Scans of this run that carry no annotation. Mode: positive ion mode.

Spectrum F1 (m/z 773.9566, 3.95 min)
126.0238	5
462.2730	21
463.2747	6
480.2823	100
481.2863	27
482.2838	8
498.2940	24
499.3006	7
516.3063	8

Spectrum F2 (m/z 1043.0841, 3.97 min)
462.2770	14
480.2947	100
481.2675	26
481.3029	34
482.2532	9
482.3084	11
483.2745	5
498.3060	36
499.2726	6
499.3033	10
500.2978	5
514.3030	5
516.3202	18
517.2743	4
517.3207	8
532.2869	5
532.3177	4
534.3014	5
538.2916	15
539.2942	9
786.4875	5
1001.5908	5
1031.5640	18
1031.6558	23
1032.5569	9
1032.6036	14
1032.6440	13
1033.6317	10

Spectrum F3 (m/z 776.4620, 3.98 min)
126.0241	6
462.2804	24
463.2849	7
480.2916	100
481.2959	31
482.2936	10
498.3034	22
499.3064	7
516.3148	9

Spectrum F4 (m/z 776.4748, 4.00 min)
126.0237	4
462.2722	21
463.2759	6
480.2829	100
481.2860	30
482.2841	10
498.2931	22
499.2972	7
516.3066	7
517.3057	3

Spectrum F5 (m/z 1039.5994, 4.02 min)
462.2655	17
463.2869	5
480.2796	100
481.2872	26
482.2810	19
483.3000	8
484.2620	6
498.2891	45
499.2971	10
500.2930	10
514.2861	7
516.3019	18
517.2940	10
518.2668	7
526.2609	4
528.3086	5
529.3282	5
532.2938	7
533.2739	5
533.3085	4
534.2865	8
538.2893	17
785.4435	5
1031.6036	25
1032.5844	21
1033.5605	7
1033.6105	7
1035.5817	9

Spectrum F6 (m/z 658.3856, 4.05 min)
143.1177	5
147.1165	7
168.0728	7
169.1477	4
186.0901	5
199.1798	10
204.0994	5
227.1781	9
284.1143	4
284.1725	100
285.1459	4
285.1792	25
288.2164	7
292.2075	19
337.2504	6
338.2654	5
355.2711	9
399.6821	6
462.2734	29
463.2713	6
480.2805	60
481.2928	11
481.3334	4
482.2631	6
483.2764	9
498.3195	5
569.3109	13
574.2101	7

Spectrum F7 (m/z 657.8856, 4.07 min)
120.0847	6
126.0215	13
136.0804	5
144.1142	6
199.1785	8
227.1766	17
266.1625	7
275.2096	21
276.2187	13
284.1720	100
285.1736	43
292.2004	13
319.2411	7
337.2567	12
338.2590	10
355.2513	6
397.1962	8
398.2197	7
462.2690	27
463.2655	13
479.2629	5
480.2780	71
481.2807	17
482.2904	10
496.2693	10
498.2906	19
569.3209	11
570.3079	10

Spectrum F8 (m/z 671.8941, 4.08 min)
126.0268	5
128.0225	4
137.0775	3
203.1027	4
228.1294	3
303.2183	3
312.1852	100
313.1854	15
317.2338	4
462.2721	10
463.2717	8
472.2599	4
480.2043	4
480.2872	23
481.2288	5
481.2571	6
481.2926	14
482.2796	4
496.2617	4
498.3026	7

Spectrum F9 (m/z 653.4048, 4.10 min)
86.0903	6
126.0224	14
151.0693	5
159.1220	6
199.1844	8
254.1800	4
261.1712	4
275.1632	8
275.2113	100
276.2110	11
284.1669	5
298.2191	6
337.2577	6
353.2314	4
355.2664	4
395.2069	4
398.2512	7
462.2858	15
463.2785	8
464.2830	4
480.2879	37
481.2860	9
496.2833	12
497.2656	5
498.2973	16
569.3136	5
571.2452	4
616.3239	5

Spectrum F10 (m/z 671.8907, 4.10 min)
126.0219	7
130.0559	3
165.0894	3
213.0547	3
229.1150	4
303.2166	12
304.2116	7
311.3310	3
312.1783	100
313.1807	19
314.1865	5
315.1577	3
320.2356	3
327.2567	4
337.2280	4
356.2701	5
373.2790	3
414.7156	3
462.2680	11
463.2841	5
464.2685	7
465.2712	4
480.1748	5
480.2839	44
481.2884	12
496.2818	6
498.2949	8
541.8196	3

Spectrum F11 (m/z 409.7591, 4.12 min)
102.0610	6
126.0201	21
129.0981	7
147.1003	9
159.0966	7
161.1411	6
175.1140	22
177.0522	7
184.0645	7
185.1196	7
187.1017	7
211.1342	5
212.1366	6
215.1618	6
226.1647	9
227.1586	6
230.1421	6
235.0534	7
237.1471	8
269.1795	7
286.1606	10
286.1890	6
303.2128	100
304.2292	15
312.1685	6
319.2538	8
337.2424	9
355.2849	6

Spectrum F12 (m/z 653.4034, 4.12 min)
157.1324	8
159.1198	5
177.0547	7
199.1876	4
201.1228	5
203.1064	7
207.0719	5
227.1738	6
229.1575	6
257.1960	5
263.1375	7
275.2087	100
276.2103	13
303.2201	4
337.2491	6
398.2309	6
462.2717	21
463.2657	7
478.2614	9
480.2805	55
481.2865	20
482.2801	12
496.2745	19
497.2863	5
498.2815	18
552.2070	4
570.2249	4
645.3562	5

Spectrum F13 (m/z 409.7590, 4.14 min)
126.0228	23
129.1035	4
136.0775	3
147.1206	7
154.0970	3
155.0853	4
157.1099	3
159.1180	7
161.1357	5
171.1118	3
175.1203	33
176.1206	3
177.0555	5
189.0907	3
199.1452	5
201.1442	4
211.1446	5
217.0983	4
276.1510	4
286.1896	7
303.2156	100
304.2182	18
305.1860	3
337.2523	10
355.2672	6

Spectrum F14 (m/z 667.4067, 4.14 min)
126.0240	11
208.0671	3
303.2138	100
304.2182	17
355.2596	6
462.2680	11
463.2728	6
478.2680	4
480.2763	32
481.2835	8
496.2776	9
497.2811	4
498.2930	8

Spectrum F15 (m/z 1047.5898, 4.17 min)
375.2536	5
462.2626	5
472.3221	5
478.2595	11
480.2829	13
481.2863	6
496.2751	36
497.2896	18
498.2908	24
499.3058	8
508.8236	5
514.2869	36
515.2941	12
516.3027	17
520.2701	5
530.2745	5
531.3055	9
532.2205	7
532.3002	100
533.3004	34
534.2979	12
535.2801	6
536.2667	7
536.2961	9
561.2917	5
1044.5452	5
1045.5845	10
1047.5956	9

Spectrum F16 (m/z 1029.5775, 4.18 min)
126.0243	3
460.2570	5
462.2705	17
463.2689	4
478.2654	14
479.2675	5
480.2795	32
481.2837	9
496.2752	100
497.2786	31
498.2865	21
499.2913	6
514.2846	11
515.2943	3

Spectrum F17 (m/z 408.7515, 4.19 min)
110.0749	7
116.0703	4
126.0256	13
147.0465	6
157.0989	4
158.0954	4
159.1138	5
167.0777	4
175.1198	26
177.0579	19
197.1296	7
208.0690	5
209.0974	4
213.1662	4
227.1422	5
235.1469	9
286.1953	7
303.2158	100
304.2197	14
335.2387	6
353.2470	8
371.2615	4

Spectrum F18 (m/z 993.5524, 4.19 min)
126.0212	4
335.2412	3
337.2536	4
353.2563	3
460.2527	10
462.2685	13
463.2719	6
464.2773	13
478.2623	27
479.2725	8
480.2799	32
481.2887	7
482.3017	4
496.2752	100
497.2812	33
498.2909	67
499.2965	15
500.2898	5

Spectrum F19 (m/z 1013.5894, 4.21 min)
337.2558	8
460.2569	12
461.2590	4
462.2728	100
463.2763	27
464.2875	34
465.2902	14
466.2888	3
478.2692	26
479.2710	7
480.2827	86
481.2899	19
482.2931	8
496.2788	44
497.2838	13
498.2949	92
499.3004	23
500.2993	6
514.2885	19
515.2930	5
516.3069	37
517.3050	10

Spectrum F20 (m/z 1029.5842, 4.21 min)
337.2525	6
460.2531	5
462.2684	100
463.2719	25
464.2710	8
478.2626	16
479.2682	5
480.2792	92
481.2841	21
482.2820	7
496.2726	21
497.2769	6
498.2878	86
499.2924	24
500.2914	5
514.2842	15
515.2828	4
516.3021	44
517.3008	12
518.2936	3
1029.5706	4

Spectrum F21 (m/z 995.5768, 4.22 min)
460.2549	5
461.2589	4
462.2747	41
463.2797	14
464.2892	100
465.2942	19
466.2857	4
478.2698	10
479.2770	5
480.2201	4
480.2854	26
481.2892	6
482.3034	10
483.3015	6
496.2774	23
497.2795	9
498.2938	37
499.2995	10
500.2950	6
516.3144	7
517.3152	3

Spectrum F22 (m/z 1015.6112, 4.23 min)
337.2580	9
462.2748	100
463.2778	31
464.2845	14
465.2882	4
478.2699	4
480.2846	73
481.2887	23
482.2885	6
496.2794	5
498.2959	63
499.2988	17
500.2996	6
516.3083	29
517.3108	7

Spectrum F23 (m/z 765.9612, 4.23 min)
337.2561	10
460.2580	4
462.2732	100
463.2771	34
464.2833	17
465.2856	7
478.2665	4
480.2859	68
481.2878	22
482.2914	9
493.2906	5
498.2967	70
499.2966	17
500.3031	6
516.2424	4
516.3073	35
517.3116	15
518.3116	6

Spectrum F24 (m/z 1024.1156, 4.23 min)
462.2776	35
463.2732	14
464.2909	5
465.2981	4
478.2744	4
480.2254	4
480.2830	48
481.2839	17
482.2904	6
493.2893	16
494.2884	11
496.2720	8
498.2986	100
499.2982	30
500.2953	7
506.2785	4
514.2919	8
516.3102	98
517.3134	35
518.3134	13
1011.5870	5
1014.5980	5
1015.5300	4
1015.6161	37
1016.6117	26
1017.6108	16
1018.6359	4
1020.6147	3

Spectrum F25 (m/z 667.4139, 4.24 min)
120.0778	3
146.1587	4
208.0701	3
302.2144	4
303.2189	100
304.2228	7
305.2390	6
319.2460	6
337.2592	13
338.2565	3
352.1686	4
408.2281	5
462.2754	86
463.2808	19
464.2833	8
480.2802	14
481.2873	9
482.2736	3
498.2899	11
499.3105	6

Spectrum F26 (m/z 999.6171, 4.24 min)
146.1684	10
337.2569	13
438.2449	8
454.2865	7
455.2511	8
458.3180	11
462.1975	8
462.2749	100
463.2711	26
464.2877	88
465.2821	24
465.3091	22
467.3216	9
479.2644	7
480.2508	15
480.2883	42
481.2871	10
482.2763	13
483.2967	8
498.2134	8
498.2904	50
499.2844	23
500.2981	8
516.3184	24
517.3035	11
662.4981	7
723.4368	7
798.3949	6

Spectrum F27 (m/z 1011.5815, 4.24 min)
337.2560	8
462.2740	100
463.2792	18
464.2818	13
478.2737	3
480.2838	87
481.2878	14
482.2916	4
493.2910	31
494.2893	7
496.2806	7
498.2923	71
499.2944	12
500.2936	4
516.3058	38
517.3058	6

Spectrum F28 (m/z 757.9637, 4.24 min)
208.0621	10
215.1448	10
280.1877	7
319.2403	13
337.2587	13
352.1701	8
438.2418	7
462.2735	100
463.2753	26
464.2877	16
465.2851	18
479.3051	7
480.2239	13
480.2838	51
481.2825	13
482.2934	15
484.2964	8
487.3546	23
488.3175	19
488.3764	8
489.2924	7
490.3024	8
493.2811	27
498.2979	23
498.3521	8
499.2886	11
500.2873	14
516.3077	11

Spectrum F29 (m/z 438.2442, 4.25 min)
119.0493	7
147.0464	100
148.0497	11
203.1223	5
204.1047	53
205.1065	10
218.1211	5
221.1338	7
275.1781	10
292.2048	16
293.2086	3

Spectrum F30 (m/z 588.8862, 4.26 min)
129.1400	4
146.1671	100
147.1708	9
319.2477	5
337.2573	20
338.2587	7
462.2729	58
463.2751	19
464.2700	5
480.2840	18
481.2838	5
498.2983	5

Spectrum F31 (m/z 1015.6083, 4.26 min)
215.1357	3
337.2568	9
338.2572	6
438.2350	6
462.2171	6
462.2736	100
463.2763	42
464.2883	9
478.2536	3
480.2845	97
481.2868	23
482.2835	16
483.2978	4
484.2834	6
487.3648	5
488.3084	4
493.2975	12
494.2863	5
496.2842	4
498.2262	4
498.2932	73
499.2995	19
500.2605	4
500.3042	8
500.3672	5
516.3113	28
517.3100	12
518.3115	9

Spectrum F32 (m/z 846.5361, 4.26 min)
146.1669	46
333.1988	5
337.2507	4
462.2736	57
463.2750	24
464.2771	6
480.2849	50
481.2905	14
482.2879	4
498.2944	53
499.2952	13
500.2939	5
516.3065	32
517.3106	8
661.4672	100
662.4724	39
663.4722	10
664.4812	4
667.3266	3

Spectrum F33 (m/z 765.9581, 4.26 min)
146.1608	4
227.1381	4
337.2210	3
337.2536	21
338.2570	5
462.2730	100
463.2750	23
464.2774	12
480.2838	44
481.2903	12
482.3012	4
493.2860	22
494.2928	11
495.3113	7
496.2995	8
496.3265	9
498.2991	32
499.2473	4
499.3148	13
500.2999	5
501.3652	4
502.2716	4
503.2565	3
504.3268	4
507.2867	5
516.3076	16
517.3035	10
518.3204	4

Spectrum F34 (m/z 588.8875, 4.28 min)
129.1438	7
146.1684	100
147.1709	8
337.2572	19
338.2589	7
462.2736	65
463.2818	18
464.2734	5
480.2879	16
481.2874	7
498.2944	7

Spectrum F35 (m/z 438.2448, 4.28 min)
86.0991	4
119.0579	6
145.0305	4
147.0462	100
148.0496	5
159.0893	4
177.0550	3
183.1489	3
203.1165	6
204.1044	56
205.1062	15
218.1131	4
274.1966	4
275.1837	11
292.2087	8
293.2121	3

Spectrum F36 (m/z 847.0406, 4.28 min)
146.1654	86
311.1859	4
331.1779	5
333.2007	8
337.2580	9
462.2726	100
463.2767	27
480.2803	36
481.2889	18
482.2753	4
498.3051	42
499.2979	15
500.2975	5
501.2868	7
516.3066	40
517.2962	8
586.7645	5
591.2685	4
657.3376	5
659.3852	5
661.4618	80
662.4585	27
663.3877	11
663.4545	4
666.4507	5
667.4058	5
845.4503	6
845.5387	5

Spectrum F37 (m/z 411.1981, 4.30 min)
91.0583	4
117.0340	8
119.0515	15
129.1030	4
130.0896	3
145.0282	58
146.0342	10
147.0450	50
148.0487	9
149.0605	6
177.0565	100
178.0599	15
218.1201	4

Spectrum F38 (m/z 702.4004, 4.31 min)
126.0240	11
143.0794	7
173.1301	6
187.1074	6
198.1200	6
199.1142	11
215.1366	11
229.1566	11
249.1276	8
271.3018	6
279.0986	7
282.2835	6
319.2514	11
320.2549	6
337.2220	8
337.2549	28
362.2525	7
373.2841	15
374.3006	6
400.2180	9
444.7489	6
462.2176	7
462.2717	100
463.2742	52
480.2811	37
481.2937	9
498.2950	14
516.3065	6

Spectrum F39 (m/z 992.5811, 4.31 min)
208.0776	7
215.1359	16
263.1344	31
268.1678	6
337.2500	11
337.2740	13
341.2205	6
362.2110	8
368.1672	8
433.2743	7
438.2553	8
462.2600	100
463.2657	21
464.2781	10
477.2773	48
478.2639	10
480.2842	33
481.2774	22
482.2632	7
498.2901	38
499.2821	11
516.1537	6
569.0892	6
718.4262	6
738.3723	7
738.9171	6
945.5265	6
971.4859	6

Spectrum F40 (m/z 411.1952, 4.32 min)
89.0376	3
117.0344	9
119.0495	9
145.0298	83
146.0352	9
147.0457	55
148.0462	4
149.0625	10
177.0561	100
178.0624	9

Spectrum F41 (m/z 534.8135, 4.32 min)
86.1011	6
126.0208	3
158.0963	4
171.1162	11
175.1199	8
175.1476	4
239.1727	4
284.1987	6
303.1559	4
304.0906	3
304.1572	4
337.2543	27
338.2541	7
341.1935	5
369.1899	5
393.2220	6
417.2521	4
462.2734	100
463.2711	23
464.2790	13
480.2842	26
481.2690	7
481.7535	4
498.2905	9
499.2991	8
500.2180	4
516.3146	9
520.2659	7

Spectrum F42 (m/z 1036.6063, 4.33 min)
337.2556	8
338.2558	4
462.2735	100
463.2763	71
464.2737	29
465.2755	8
480.2834	85
481.2878	64
482.2850	27
483.2851	5
498.2953	90
499.2982	61
500.2962	31
501.2968	7
516.3071	43
517.3099	36
518.3062	15
519.3118	4
1031.6099	10
1032.6113	25
1033.6099	19
1034.6105	7

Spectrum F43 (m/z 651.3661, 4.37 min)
212.1270	15
229.1556	39
230.1398	12
233.1658	15
246.1175	10
261.1602	26
264.1247	50
282.1336	31
283.1390	11
311.1789	38
339.1712	47
340.1765	11
341.1888	63
342.1933	22
351.1712	10
359.1961	100
360.2013	22
369.1814	37
370.1729	10
377.2105	41
387.1918	70
388.1992	19
395.2187	14
405.2044	11
452.2573	29
462.2744	10
482.2624	25
500.2809	13

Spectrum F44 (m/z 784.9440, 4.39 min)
227.1349	10
276.1116	6
337.2752	11
338.2706	6
413.2680	8
462.1530	6
462.2762	100
463.2698	20
463.3123	12
464.2426	6
464.2889	6
480.2008	11
480.2628	33
480.2882	33
481.2417	10
481.2888	11
498.2957	44
498.3302	18
499.3112	12
500.2989	12
516.3112	27
517.2991	6
520.2610	10
528.2201	5
538.2900	54
539.3043	17
540.2762	8
541.3221	5

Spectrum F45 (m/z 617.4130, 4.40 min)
120.0785	8
129.1494	15
132.0990	8
146.0587	9
185.1737	7
189.0988	8
203.2259	100
204.2270	24
227.1523	10
229.1562	16
244.1693	7
248.0300	6
337.2618	19
338.2612	9
356.2191	6
403.2186	7
430.2175	7
462.2805	84
463.2679	22
464.2573	7
464.2925	7
465.2799	8
480.2831	28
482.2811	9
498.2973	7
516.3037	7
552.2914	7
610.3222	7

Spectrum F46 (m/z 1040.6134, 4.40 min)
462.2667	34
463.2802	10
464.2712	7
480.2411	10
480.2805	46
481.2906	32
482.3158	11
483.2871	12
498.2903	92
499.2983	19
500.2907	12
501.2962	8
502.2812	8
516.3021	83
517.3042	14
518.2929	7
520.3066	7
526.2075	7
526.2778	9
533.3245	12
538.2880	23
1031.5988	100
1032.6056	49
1033.6012	25
1034.6018	9
1035.6018	14
1036.5858	12
1038.5387	8

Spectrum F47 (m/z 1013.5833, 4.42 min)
337.2541	9
462.2732	100
463.2824	27
464.1786	5
464.2852	8
472.3263	3
480.2854	64
481.2919	17
482.2914	6
483.2939	4
484.3036	3
498.2976	56
499.3062	20
500.2473	3
500.3027	4
516.3065	33
517.2923	6
538.2983	4

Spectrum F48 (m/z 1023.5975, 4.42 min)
187.0971	8
336.1133	8
462.2609	50
463.2785	24
464.2706	10
480.2837	63
481.2700	18
482.2905	8
486.2842	7
498.2925	100
499.2491	8
499.2976	43
500.2855	13
503.2624	7
503.3069	10
504.2904	11
507.2823	9
511.2833	10
516.3071	94
517.3176	34
518.3082	13
519.2871	9
1013.5756	29
1013.6119	29
1014.5798	19
1015.6022	29
1016.6490	16
1017.6079	8

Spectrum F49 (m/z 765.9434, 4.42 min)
126.0203	3
192.0539	4
243.1614	3
319.2556	5
320.2523	4
337.2474	22
338.2494	9
378.1394	4
462.0766	4
462.1707	4
462.2632	100
463.2704	49
464.2836	20
465.2634	4
480.2834	81
481.2709	29
482.2682	10
483.2837	5
492.2307	4
497.2626	3
498.2876	57
499.2987	17
500.3056	9
516.3098	29
517.2904	10
517.3564	3
518.3212	4
519.2882	3

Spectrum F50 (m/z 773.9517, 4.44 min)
337.2548	9
338.2583	3
462.2713	100
463.2745	30
464.2729	9
480.2820	70
481.2856	21
482.2842	5
498.2929	64
499.2959	18
500.2936	6
516.3033	33
517.3063	10
518.3072	3

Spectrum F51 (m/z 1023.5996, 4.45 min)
127.0412	4
462.2690	43
463.2659	5
464.2720	5
480.2814	26
481.2943	13
482.3102	4
489.2898	7
498.2901	73
499.2890	17
500.2971	7
506.2514	5
507.3115	7
509.2758	6
512.2590	4
516.3042	100
517.2971	22
518.2981	6
519.3065	5
1007.6075	4
1013.4869	6
1013.6082	23
1014.5953	14
1015.6062	15
1016.0776	7
1016.5529	8
1016.6038	10
1017.6009	5

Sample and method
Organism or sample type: Mus musculus
MS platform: maXis
Sample: treatment: vehicle gavage; extract: methanol-water (7:3); material: ileum; background: antibiotic treated (ampicillin, vancomycin, neomycin, metronidazole); health: healthy; method: C18 reverse phase, ESI positive, maXis Impact HD
Dataset: Antibiotic Mice All Tissue
MassIVE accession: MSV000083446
